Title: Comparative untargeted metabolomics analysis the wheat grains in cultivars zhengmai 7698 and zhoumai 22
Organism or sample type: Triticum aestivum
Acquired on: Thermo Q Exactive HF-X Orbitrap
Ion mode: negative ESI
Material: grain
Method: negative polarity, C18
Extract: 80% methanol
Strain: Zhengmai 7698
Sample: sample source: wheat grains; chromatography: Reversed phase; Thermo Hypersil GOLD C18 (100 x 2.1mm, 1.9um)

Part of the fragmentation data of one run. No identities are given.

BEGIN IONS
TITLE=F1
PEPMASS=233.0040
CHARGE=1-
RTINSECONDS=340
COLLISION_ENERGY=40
233.0071 100
116.9946 64
212.9969 53
166.9917 49
204.9893 40
192.9935 39
164.9979 30
144.9899 22
172.9868 22
185.0041 18
END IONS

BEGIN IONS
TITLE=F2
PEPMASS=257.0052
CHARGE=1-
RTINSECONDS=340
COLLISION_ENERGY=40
257.0082 100
102.9988 50
236.9964 33
216.9935 32
152.9958 31
173.0021 30
188.9963 28
140.9946 19
193.0110 19
143.0111 18
END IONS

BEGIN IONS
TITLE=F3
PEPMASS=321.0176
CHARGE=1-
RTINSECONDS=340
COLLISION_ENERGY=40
253.1080 100
175.0398 32
134.0364 27
191.1070 26
209.1175 25
128.9952 24
176.9967 23
160.0158 23
165.0912 22
193.0508 22
END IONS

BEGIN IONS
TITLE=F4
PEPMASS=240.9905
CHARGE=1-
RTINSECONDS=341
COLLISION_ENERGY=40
220.9866 100
154.9915 80
240.9932 60
157.0072 45
221.0060 41
137.0008 40
200.9971 39
180.9928 25
192.9921 24
104.9946 24
END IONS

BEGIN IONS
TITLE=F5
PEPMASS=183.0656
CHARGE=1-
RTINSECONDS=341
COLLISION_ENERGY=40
139.0754 100
183.0655 88
116.9946 36
112.9844 9
154.9916 8
68.9945 5
END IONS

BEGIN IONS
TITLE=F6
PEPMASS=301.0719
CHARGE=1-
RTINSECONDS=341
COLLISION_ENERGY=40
301.0759 100
286.0484 48
285.0405 28
197.0027 23
176.9962 20
269.0458 15
128.9949 12
243.0296 11
217.0117 10
280.9890 10
END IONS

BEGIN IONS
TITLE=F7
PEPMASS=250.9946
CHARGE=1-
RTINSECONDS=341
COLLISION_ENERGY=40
250.9978 100
96.9589 54
183.0656 46
230.9906 41
182.9888 36
139.0754 26
116.9946 24
210.9840 23
202.9930 18
214.9086 17
END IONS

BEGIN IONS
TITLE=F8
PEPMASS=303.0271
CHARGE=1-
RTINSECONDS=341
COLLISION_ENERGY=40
284.9738 100
214.7925 23
268.9431 22
170.9886 20
178.9942 20
216.9888 18
282.9857 18
199.0011 17
262.9943 16
102.9989 14
END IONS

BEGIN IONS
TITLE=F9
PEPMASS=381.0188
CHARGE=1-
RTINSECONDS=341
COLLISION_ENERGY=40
193.0077 100
300.9979 88
173.0007 80
257.0086 73
213.0148 64
236.9976 62
216.9899 60
188.9961 59
277.0147 43
161.0028 38
END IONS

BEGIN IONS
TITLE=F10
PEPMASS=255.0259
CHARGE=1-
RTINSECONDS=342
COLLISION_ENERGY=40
214.9959 100
194.9893 68
170.9886 60
166.9942 53
235.0027 51
151.0166 43
206.9894 42
142.9917 31
178.9940 30
128.9947 29
END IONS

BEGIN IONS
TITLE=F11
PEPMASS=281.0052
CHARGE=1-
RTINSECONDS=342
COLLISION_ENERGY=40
214.2325 100
240.9940 86
197.0050 64
261.0037 56
176.9985 53
232.9868 50
194.9870 49
128.9965 45
212.9966 45
116.9949 43
END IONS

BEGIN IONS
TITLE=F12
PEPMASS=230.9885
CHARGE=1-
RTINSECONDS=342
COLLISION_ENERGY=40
230.9912 100
182.9871 36
116.9946 30
210.9841 27
190.9928 20
211.0021 19
166.9920 15
154.9917 8
144.9895 6
140.9950 5
END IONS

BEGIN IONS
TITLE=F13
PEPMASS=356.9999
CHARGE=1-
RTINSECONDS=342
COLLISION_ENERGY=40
135.0441 100
179.0341 40
213.8900 39
134.0363 26
133.0283 19
177.0204 17
179.0706 15
232.9869 15
178.0261 14
313.1070 11
END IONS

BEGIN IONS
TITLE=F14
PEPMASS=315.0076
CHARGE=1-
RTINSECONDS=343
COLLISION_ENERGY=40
315.0095 100
234.9808 27
206.9883 25
171.0055 23
254.9863 21
215.1461 20
191.0132 18
178.9921 17
274.9931 16
295.0072 15
END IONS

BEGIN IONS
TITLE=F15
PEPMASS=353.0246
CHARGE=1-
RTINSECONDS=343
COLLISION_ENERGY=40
353.0248 100
215.0313 76
200.0091 73
338.0809 64
188.9970 55
209.0031 54
323.0566 48
279.0660 44
215.1525 43
152.9974 40
END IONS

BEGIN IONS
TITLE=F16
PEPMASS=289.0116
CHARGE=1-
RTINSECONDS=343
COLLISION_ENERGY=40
289.0149 100
135.0052 73
155.0112 66
116.9944 45
240.9882 44
268.9870 43
249.0008 42
164.9957 42
154.9918 40
185.0041 36
END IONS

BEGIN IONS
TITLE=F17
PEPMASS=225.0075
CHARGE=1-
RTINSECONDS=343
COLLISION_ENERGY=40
225.0081 100
208.9756 74
204.9891 43
176.9961 7
156.9896 6
92.9952 6
74.9895 5
150.9876 5
128.9947 5
184.9867 4
END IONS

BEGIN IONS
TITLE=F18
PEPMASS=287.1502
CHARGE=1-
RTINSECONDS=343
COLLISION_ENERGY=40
287.1501 100
59.0126 45
200.0086 36
182.9870 36
227.1284 32
215.0320 28
202.9932 27
116.9945 26
223.0395 20
154.9917 17
END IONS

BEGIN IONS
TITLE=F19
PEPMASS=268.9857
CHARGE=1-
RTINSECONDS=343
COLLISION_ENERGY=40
268.9892 100
182.9868 40
116.9946 30
154.9918 23
249.0033 20
164.9962 19
220.9865 18
228.9887 17
248.9806 15
185.0024 13
END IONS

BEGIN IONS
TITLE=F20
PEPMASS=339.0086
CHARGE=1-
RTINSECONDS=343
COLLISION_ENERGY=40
339.0053 100
214.9927 73
166.9938 59
194.9889 58
234.9998 44
298.9938 37
278.9922 36
230.9896 35
250.9968 35
202.9946 34
END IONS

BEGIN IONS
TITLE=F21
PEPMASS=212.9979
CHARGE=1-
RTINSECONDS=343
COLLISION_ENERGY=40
212.9966 100
192.9924 61
164.9960 29
144.9898 20
173.0037 20
193.0104 19
172.9866 16
168.9889 15
116.9945 15
152.9951 13
END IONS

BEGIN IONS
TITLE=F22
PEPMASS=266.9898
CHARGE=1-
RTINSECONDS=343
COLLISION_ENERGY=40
266.9923 100
178.9921 68
226.9940 63
247.0019 62
206.9898 55
96.9588 43
182.9892 30
136.9843 30
199.0016 28
140.9949 27
END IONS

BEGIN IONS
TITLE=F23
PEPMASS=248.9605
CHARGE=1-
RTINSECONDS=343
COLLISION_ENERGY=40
112.9845 100
228.9934 20
182.9869 16
188.9965 15
116.9946 15
209.0049 12
229.0129 10
140.9949 9
180.9928 8
161.0037 8
END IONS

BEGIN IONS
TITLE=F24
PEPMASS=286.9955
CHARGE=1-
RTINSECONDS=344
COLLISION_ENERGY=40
59.0126 100
227.1285 81
182.9868 50
202.9931 37
116.9946 35
200.0084 33
215.0323 31
223.0395 31
154.9918 24
269.1391 21
END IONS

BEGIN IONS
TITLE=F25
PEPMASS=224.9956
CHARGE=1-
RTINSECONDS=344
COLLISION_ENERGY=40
208.9758 100
204.9893 51
176.9963 8
74.9895 7
156.9898 6
150.9879 6
92.9955 5
208.9546 5
128.9948 4
184.9870 4
END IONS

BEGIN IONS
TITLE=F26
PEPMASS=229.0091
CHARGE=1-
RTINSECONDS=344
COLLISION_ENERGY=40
229.0125 100
188.9965 66
209.0056 56
161.0033 38
140.9948 36
180.9926 27
152.9957 21
181.0101 20
208.9865 20
92.9946 19
END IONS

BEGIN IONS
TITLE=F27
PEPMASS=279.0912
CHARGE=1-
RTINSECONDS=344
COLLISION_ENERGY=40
279.0905 100
96.9589 92
238.9943 29
190.9923 20
218.9870 20
259.0042 16
199.1335 14
211.0010 10
192.9887 10
182.9888 8
END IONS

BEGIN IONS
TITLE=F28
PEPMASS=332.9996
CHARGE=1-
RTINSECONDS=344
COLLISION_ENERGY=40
333.0039 100
188.9966 65
209.0027 59
229.0101 46
161.0009 28
287.0541 27
249.0172 27
140.9948 23
312.9972 21
216.9917 18
END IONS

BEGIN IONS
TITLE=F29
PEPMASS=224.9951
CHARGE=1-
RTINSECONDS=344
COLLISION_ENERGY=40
208.9759 100
204.9894 54
176.9963 7
74.9896 7
156.9916 6
150.9879 6
92.9953 4
128.9947 4
END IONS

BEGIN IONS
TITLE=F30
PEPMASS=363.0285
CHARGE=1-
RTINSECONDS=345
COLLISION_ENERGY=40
238.9957 100
190.9940 92
218.9889 75
199.0022 65
155.0121 63
259.0025 62
344.9449 62
171.0072 57
239.0166 52
178.9946 50
END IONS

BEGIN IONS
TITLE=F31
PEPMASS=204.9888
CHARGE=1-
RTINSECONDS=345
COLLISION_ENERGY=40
204.9893 100
164.9961 19
185.0048 12
116.9946 11
68.9946 7
154.9918 6
144.9899 5
156.9918 5
137.0012 5
184.9864 4
END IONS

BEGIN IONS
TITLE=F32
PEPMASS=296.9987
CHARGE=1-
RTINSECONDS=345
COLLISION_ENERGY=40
256.9879 100
296.9981 82
228.9926 81
276.9949 74
214.9882 69
282.0578 58
216.9912 53
236.9969 48
188.9985 48
239.1286 45
END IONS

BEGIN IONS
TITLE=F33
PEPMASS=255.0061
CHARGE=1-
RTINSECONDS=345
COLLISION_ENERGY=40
214.9960 100
194.9893 72
166.9924 49
235.0025 41
170.9887 33
206.9897 33
211.1331 32
151.0167 28
128.9948 27
178.9921 27
END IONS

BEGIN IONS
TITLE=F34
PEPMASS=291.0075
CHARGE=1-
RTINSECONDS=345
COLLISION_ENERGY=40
186.9982 100
166.9917 68
207.0049 50
116.9946 24
250.9947 23
202.9926 18
230.9866 17
271.0062 17
227.0125 16
204.9893 12
END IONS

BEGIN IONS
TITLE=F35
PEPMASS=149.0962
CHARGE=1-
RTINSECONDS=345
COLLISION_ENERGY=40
62.4492 100
149.0984 87
62.4460 67
108.5701 54
138.3318 52
51.0902 50
71.0279 50
56.4645 48
END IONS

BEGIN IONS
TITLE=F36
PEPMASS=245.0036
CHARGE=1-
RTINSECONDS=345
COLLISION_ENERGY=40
180.9887 100
204.9897 26
245.0071 20
224.9963 18
216.9891 10
178.9921 9
176.9964 8
128.9949 6
156.9898 6
205.0106 6
END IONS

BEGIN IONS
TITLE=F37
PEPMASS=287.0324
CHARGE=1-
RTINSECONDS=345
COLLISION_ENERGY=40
59.0126 100
227.1285 78
182.9871 38
116.9946 28
202.9932 27
269.1394 22
223.0393 21
154.9919 17
266.9915 17
226.9927 16
END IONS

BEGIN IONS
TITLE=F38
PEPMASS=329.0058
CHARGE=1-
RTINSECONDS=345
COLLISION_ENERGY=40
268.9889 100
240.9885 88
288.9892 80
209.0790 70
308.9942 66
193.0478 65
261.0396 64
224.9959 58
176.9982 56
248.9980 50
END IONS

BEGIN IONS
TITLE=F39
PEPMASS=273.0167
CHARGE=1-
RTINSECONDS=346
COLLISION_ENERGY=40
169.0074 100
232.9868 89
205.0477 60
252.9931 50
149.0011 42
212.9974 42
233.0066 41
258.0535 41
204.9918 40
166.9916 38
END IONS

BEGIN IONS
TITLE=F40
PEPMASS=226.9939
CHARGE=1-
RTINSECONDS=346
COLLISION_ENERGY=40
178.9922 100
206.9892 91
226.9957 74
142.9916 66
210.9730 61
186.9994 60
207.0082 52
166.9924 49
140.9948 46
162.9982 32
END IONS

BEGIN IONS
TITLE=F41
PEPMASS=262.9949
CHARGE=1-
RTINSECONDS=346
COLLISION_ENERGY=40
195.1021 100
262.9977 75
151.1120 52
194.9872 50
242.9911 39
222.9844 39
223.0028 27
128.9946 26
166.9921 25
214.9925 23
END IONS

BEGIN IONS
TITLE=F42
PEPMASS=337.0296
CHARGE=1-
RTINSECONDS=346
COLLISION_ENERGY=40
232.9835 100
252.9897 65
204.9913 60
193.0077 59
173.0011 58
213.0151 51
166.9915 50
216.7547 40
116.9944 36
268.9886 27
END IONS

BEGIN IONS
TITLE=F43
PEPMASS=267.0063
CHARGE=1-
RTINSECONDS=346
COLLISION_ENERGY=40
178.9921 100
226.9936 86
206.9894 81
247.0017 74
140.9947 47
96.9590 40
199.0012 37
136.9845 36
218.9865 33
116.9948 25
END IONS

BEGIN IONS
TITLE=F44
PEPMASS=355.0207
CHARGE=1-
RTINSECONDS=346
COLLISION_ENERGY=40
210.9987 100
190.9921 97
231.0065 85
129.0369 56
335.0037 35
204.9895 33
251.0154 31
139.0403 28
274.9978 28
270.9846 27
END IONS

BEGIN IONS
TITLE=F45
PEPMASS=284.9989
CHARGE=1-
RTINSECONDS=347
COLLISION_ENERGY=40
216.9890 100
244.9872 92
285.0030 87
264.9941 81
178.9919 71
154.9920 31
181.0096 30
128.9949 28
161.0031 27
224.9980 27
END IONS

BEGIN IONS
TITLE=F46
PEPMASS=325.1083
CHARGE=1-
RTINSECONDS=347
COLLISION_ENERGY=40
295.0612 100
310.0850 54
267.0664 26
220.9864 17
256.9877 17
96.9589 17
170.9889 16
192.9898 14
264.9956 13
190.9926 13
END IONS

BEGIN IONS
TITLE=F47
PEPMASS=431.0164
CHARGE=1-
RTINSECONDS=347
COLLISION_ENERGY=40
214.7469 100
222.9995 46
431.0136 46
218.9896 30
266.9909 29
243.0090 28
202.9947 26
263.0155 26
286.9983 24
59.0131 22
END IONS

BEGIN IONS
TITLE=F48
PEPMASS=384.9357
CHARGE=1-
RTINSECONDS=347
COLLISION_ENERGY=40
112.9843 100
267.0697 14
248.9597 14
180.9744 14
341.1023 11
216.9885 10
236.9990 8
200.9994 8
128.9970 8
116.9959 7
END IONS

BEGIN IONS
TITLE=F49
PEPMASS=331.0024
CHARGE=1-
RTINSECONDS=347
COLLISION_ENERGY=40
193.0502 100
214.9368 83
134.0365 72
178.9944 72
160.0157 60
290.9933 59
175.0390 58
226.9959 53
206.9890 51
246.9982 45
END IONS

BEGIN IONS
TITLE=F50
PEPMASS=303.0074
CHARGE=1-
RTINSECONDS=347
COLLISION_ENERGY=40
178.9940 100
284.9794 71
216.9892 71
282.9853 70
199.0009 70
262.9933 65
214.9954 51
242.9908 50
170.9884 47
216.7551 43
END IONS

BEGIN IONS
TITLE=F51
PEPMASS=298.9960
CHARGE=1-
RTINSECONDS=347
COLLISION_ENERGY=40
298.9930 100
238.9936 36
190.9922 36
214.9928 34
278.9913 29
218.9869 29
166.9939 25
194.9892 24
259.0048 23
230.9899 22
END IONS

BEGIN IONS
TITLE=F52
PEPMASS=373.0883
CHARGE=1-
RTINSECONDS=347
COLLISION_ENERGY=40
149.0963 100
305.1010 49
237.1131 20
329.1408 18
228.9891 13
248.9963 11
353.0030 7
200.9983 6
147.0459 6
245.1783 5
END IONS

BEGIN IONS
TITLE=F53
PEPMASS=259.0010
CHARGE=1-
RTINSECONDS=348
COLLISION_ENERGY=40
174.9982 100
259.0011 98
154.9918 93
238.9934 80
218.9901 56
190.9949 54
195.0046 48
192.9889 35
199.0028 27
178.9925 24
END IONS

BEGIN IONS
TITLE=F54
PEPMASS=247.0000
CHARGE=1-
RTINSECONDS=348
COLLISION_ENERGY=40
247.0007 100
178.9920 67
226.9931 59
206.9877 53
198.9987 29
140.9948 24
176.9971 15
130.9917 13
207.0071 11
128.9947 10
END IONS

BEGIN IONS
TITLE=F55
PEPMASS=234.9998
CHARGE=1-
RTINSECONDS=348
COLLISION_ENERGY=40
214.9932 100
235.0024 83
194.9874 80
166.9919 60
128.9947 37
116.9947 21
206.9876 21
195.0078 18
215.0131 17
187.0008 15
END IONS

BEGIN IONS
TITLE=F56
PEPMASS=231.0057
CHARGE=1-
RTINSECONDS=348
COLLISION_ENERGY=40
182.9870 100
190.9924 92
116.9947 72
211.0016 64
210.9836 44
202.9932 24
162.9982 23
140.9948 21
170.9891 20
142.9918 17
END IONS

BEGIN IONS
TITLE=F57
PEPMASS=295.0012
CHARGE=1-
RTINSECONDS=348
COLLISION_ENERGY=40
149.0962 100
295.0035 81
206.9897 39
254.9921 38
178.9924 36
234.9851 35
226.9967 28
274.9983 27
237.1134 23
140.9946 21
END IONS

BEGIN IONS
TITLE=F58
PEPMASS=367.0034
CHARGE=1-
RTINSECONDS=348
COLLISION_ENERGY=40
321.0659 100
215.0646 71
178.9923 43
198.9987 36
128.9955 36
242.9908 35
347.0024 33
194.9873 33
214.9931 30
166.9921 28
END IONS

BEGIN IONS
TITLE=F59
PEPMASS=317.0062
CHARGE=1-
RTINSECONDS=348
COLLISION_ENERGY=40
112.9845 100
256.9879 11
180.9745 11
276.9895 11
228.9888 10
164.9962 8
116.9947 8
212.9994 8
296.9995 7
173.0034 6
END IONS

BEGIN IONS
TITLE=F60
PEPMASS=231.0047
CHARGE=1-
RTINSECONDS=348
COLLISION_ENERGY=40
182.9871 100
190.9924 98
211.0020 75
116.9946 71
210.9837 42
140.9948 25
202.9932 23
170.9894 23
162.9985 22
142.9919 19
END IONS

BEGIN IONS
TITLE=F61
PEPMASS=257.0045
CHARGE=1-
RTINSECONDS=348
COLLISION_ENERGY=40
216.9896 100
257.0077 81
236.9989 54
192.9908 51
170.9867 35
188.9967 30
92.9946 25
142.9917 22
140.9949 20
190.9924 19
END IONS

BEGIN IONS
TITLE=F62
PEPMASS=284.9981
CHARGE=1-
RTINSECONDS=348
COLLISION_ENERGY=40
216.9891 100
244.9878 91
264.9951 85
178.9920 68
285.0019 66
224.9976 31
161.0033 27
128.9949 25
181.0103 23
154.9916 22
END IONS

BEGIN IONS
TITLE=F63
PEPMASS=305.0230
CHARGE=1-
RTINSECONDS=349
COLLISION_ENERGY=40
149.0963 100
237.1131 32
END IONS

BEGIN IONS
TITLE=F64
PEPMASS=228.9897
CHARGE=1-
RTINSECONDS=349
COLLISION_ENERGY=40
228.9921 100
92.9945 48
209.0050 41
188.9965 39
142.9915 37
161.0009 25
140.9947 22
180.9911 22
208.9854 14
181.0096 13
END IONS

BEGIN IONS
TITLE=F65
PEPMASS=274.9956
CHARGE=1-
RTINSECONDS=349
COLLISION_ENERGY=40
274.9989 100
254.9907 60
206.9893 39
146.9867 36
178.9922 35
234.9843 29
140.9948 27
214.9958 25
235.0061 25
226.9928 25
END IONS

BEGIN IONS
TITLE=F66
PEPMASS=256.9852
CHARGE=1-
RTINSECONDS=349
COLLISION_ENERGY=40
216.9896 100
236.9982 52
192.9911 50
256.9862 46
170.9870 33
188.9967 27
142.9915 26
140.9950 23
92.9946 22
228.9887 20
END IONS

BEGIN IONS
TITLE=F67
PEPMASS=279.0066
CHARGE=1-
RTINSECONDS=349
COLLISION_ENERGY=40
238.9935 100
96.9590 84
190.9925 84
218.9866 66
259.0025 66
211.0018 41
130.9916 20
116.9948 20
231.0107 19
230.9900 19
END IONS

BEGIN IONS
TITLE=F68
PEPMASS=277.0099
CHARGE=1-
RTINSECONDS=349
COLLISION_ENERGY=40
209.0790 100
192.9887 69
216.9898 15
256.9841 12
141.0911 11
228.9887 10
212.9949 9
277.0140 9
236.9981 8
181.0840 8
END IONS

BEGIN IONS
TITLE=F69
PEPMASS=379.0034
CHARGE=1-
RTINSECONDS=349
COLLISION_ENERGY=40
174.9554 100
146.9602 46
214.1746 40
242.9442 25
215.0154 19
300.9896 17
206.9896 16
214.1484 16
274.9990 15
338.9951 15
END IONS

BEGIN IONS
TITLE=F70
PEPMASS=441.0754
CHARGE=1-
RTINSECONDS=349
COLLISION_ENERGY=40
149.0963 100
305.1011 47
209.0791 37
237.1131 26
301.0106 7
112.9854 5
248.9998 5
228.9922 5
141.0924 5
END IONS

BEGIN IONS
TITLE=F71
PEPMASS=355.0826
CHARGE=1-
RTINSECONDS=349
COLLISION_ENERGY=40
355.0875 100
210.9985 80
190.9919 77
231.0054 65
251.0131 36
123.0439 30
215.9164 26
108.0205 19
312.0644 18
140.9950 17
END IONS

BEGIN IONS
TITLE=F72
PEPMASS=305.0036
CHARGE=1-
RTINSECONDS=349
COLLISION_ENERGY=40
149.0962 100
237.1129 32
END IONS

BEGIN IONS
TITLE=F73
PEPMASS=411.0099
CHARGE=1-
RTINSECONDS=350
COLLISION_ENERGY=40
343.2129 100
411.0141 74
193.0840 55
286.9994 29
218.9895 27
365.2013 26
300.9861 25
266.9926 25
390.9986 24
190.9950 23
END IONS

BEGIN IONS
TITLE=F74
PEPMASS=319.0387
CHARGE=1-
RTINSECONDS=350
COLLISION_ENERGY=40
214.9932 100
194.9870 71
166.9920 51
234.9998 49
214.1245 35
278.9921 28
187.0007 28
116.9945 28
128.9948 27
298.9969 25
END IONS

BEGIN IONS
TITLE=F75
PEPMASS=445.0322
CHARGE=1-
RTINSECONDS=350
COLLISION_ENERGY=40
214.1045 100
214.1434 96
301.0041 64
237.0169 57
197.0040 54
252.9905 47
273.0002 44
212.9975 42
281.0105 42
217.0089 42
END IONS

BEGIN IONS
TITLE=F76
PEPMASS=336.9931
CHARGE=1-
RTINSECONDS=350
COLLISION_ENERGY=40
232.9835 100
193.0076 70
173.0014 62
213.0146 56
252.9895 54
204.9888 52
166.9916 45
116.9947 43
233.0228 32
316.9941 28
END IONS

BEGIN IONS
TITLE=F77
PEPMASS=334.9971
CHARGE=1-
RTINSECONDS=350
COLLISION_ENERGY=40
335.0014 100
190.9943 64
294.9878 47
211.0013 46
231.0079 44
182.9875 41
314.9947 40
266.9911 39
116.9947 35
178.9944 29
END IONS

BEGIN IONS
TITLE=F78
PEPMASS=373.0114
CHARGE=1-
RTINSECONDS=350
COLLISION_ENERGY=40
149.0963 100
305.1006 46
228.9889 32
248.9956 24
373.0114 23
237.1133 19
269.0039 14
353.0040 8
312.9911 7
178.9921 7
END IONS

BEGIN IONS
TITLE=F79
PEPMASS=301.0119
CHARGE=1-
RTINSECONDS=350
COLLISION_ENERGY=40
282.9954 100
197.0026 98
280.9899 74
176.9965 63
232.9823 58
240.9888 56
166.9920 53
194.9870 51
286.0485 44
216.9913 43
END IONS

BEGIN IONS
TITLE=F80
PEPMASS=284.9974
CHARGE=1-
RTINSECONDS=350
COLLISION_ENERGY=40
244.9875 100
216.9891 100
264.9948 88
285.0009 72
178.9919 66
224.9972 28
181.0102 23
136.9861 21
128.9951 20
140.9948 20
END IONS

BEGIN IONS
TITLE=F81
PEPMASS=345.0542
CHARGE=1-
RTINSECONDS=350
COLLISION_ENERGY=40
209.0792 100
277.0671 41
193.0498 9
324.9865 8
256.9821 8
215.0598 7
304.9889 7
181.0840 6
141.0914 6
200.9966 6
END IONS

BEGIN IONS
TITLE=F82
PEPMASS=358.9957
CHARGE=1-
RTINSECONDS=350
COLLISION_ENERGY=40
214.9926 100
254.9850 94
187.0006 46
339.0005 43
274.9975 39
202.9926 38
250.9931 36
298.9997 32
318.9932 32
171.1039 31
END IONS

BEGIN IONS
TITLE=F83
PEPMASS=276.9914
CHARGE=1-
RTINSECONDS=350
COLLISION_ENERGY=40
209.0791 100
192.9888 28
141.0912 10
216.9900 8
276.9941 7
181.0839 7
256.9877 6
236.9972 5
228.9887 5
212.9956 4
END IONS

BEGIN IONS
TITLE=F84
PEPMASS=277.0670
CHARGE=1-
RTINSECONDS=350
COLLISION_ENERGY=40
209.0790 100
192.9887 29
141.0910 11
216.9896 8
181.0838 7
256.9874 7
277.0699 6
236.9968 5
228.9885 5
END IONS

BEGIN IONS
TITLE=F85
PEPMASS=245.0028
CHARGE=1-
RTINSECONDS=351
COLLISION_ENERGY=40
204.9894 100
224.9960 61
180.9888 42
178.9919 34
216.9892 33
176.9963 24
205.0098 20
128.9948 17
156.9898 15
185.0041 13
END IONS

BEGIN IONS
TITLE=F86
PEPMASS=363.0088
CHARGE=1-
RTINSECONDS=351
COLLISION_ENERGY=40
363.0105 100
218.9893 43
190.9927 42
258.9981 42
238.9963 40
322.9940 31
302.9953 28
343.0061 25
199.0026 24
256.9877 23
END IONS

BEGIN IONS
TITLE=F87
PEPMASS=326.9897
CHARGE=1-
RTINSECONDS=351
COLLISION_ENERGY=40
242.9857 100
218.9862 75
266.9920 73
102.9476 61
190.9923 58
238.9931 56
146.9374 55
240.9890 52
306.9890 51
286.9991 45
END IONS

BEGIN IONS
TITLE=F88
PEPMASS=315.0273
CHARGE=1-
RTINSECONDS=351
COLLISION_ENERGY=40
274.9936 100
254.9918 85
215.0483 78
206.9897 76
266.9854 75
226.9929 73
234.9807 72
178.9919 72
211.0213 71
171.0051 59
END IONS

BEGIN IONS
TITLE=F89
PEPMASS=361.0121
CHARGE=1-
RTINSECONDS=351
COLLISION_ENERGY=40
252.9930 100
300.9968 100
216.9895 85
320.9920 77
340.9953 75
257.0077 68
188.9971 68
215.0381 62
228.9921 57
209.0051 56
END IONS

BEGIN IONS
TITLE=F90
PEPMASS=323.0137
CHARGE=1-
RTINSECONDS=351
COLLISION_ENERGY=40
178.9918 100
198.9983 88
219.0051 75
323.0158 57
239.0130 31
262.9947 30
283.0088 26
216.9885 26
214.9924 24
242.9912 21
END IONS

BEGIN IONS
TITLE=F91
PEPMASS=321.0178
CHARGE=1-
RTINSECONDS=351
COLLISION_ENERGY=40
321.0200 100
216.9912 54
300.9959 48
252.9923 43
197.0027 41
102.9988 40
176.9960 37
92.9945 35
236.9939 32
280.9877 31
END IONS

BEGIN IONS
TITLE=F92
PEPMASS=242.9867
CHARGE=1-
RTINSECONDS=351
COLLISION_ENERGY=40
242.9851 100
174.9553 39
146.9602 26
183.1018 24
59.0126 21
202.9950 20
194.9873 18
223.0022 18
139.1118 16
181.1227 14
END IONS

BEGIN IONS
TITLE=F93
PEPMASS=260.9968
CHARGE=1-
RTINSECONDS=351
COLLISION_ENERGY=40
146.9866 100
154.9917 87
220.9864 72
240.9927 65
260.9991 59
221.0059 45
200.9968 42
241.0128 38
104.9947 29
192.9921 25
END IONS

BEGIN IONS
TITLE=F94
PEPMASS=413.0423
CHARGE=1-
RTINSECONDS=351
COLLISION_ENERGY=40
209.0790 100
277.0669 45
215.2368 27
134.0363 12
345.0541 12
205.0076 12
112.9855 10
193.0527 9
240.9915 9
249.0012 9
END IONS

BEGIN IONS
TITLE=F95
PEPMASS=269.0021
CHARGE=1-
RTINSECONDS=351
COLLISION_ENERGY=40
228.9888 100
248.9998 77
180.9893 51
116.9946 40
182.9870 37
154.9918 22
200.9967 20
209.0056 19
188.9989 18
240.9882 17
END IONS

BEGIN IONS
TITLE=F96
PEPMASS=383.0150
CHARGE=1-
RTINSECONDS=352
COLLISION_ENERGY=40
238.9931 100
259.0002 90
190.9920 75
218.9868 69
279.0081 55
211.0014 40
231.0057 30
299.0165 29
220.1486 24
363.0048 24
END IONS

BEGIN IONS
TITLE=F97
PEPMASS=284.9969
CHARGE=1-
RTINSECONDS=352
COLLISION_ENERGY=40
216.9889 100
244.9871 89
264.9885 83
178.9918 65
224.9965 26
136.9845 19
215.1060 18
197.0040 18
217.1437 16
181.0097 15
END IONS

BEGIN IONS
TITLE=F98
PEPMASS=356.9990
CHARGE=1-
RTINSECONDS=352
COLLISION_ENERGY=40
357.0042 100
216.7604 55
232.9867 48
316.9924 44
204.9916 42
268.9879 38
336.9991 35
240.9884 34
128.9959 32
116.9961 29
END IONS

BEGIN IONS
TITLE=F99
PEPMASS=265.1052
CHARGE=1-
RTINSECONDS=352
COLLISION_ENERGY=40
216.9890 100
205.0841 83
244.9876 79
96.9590 65
178.9920 63
224.9973 34
204.9906 34
247.0952 27
176.9961 24
116.9947 24
END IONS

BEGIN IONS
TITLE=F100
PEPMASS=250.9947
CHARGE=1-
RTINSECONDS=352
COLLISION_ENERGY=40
250.9973 100
190.9923 97
231.0086 83
211.0014 80
202.9924 46
182.9891 44
116.9947 40
230.9896 39
140.9950 27
207.1005 25
END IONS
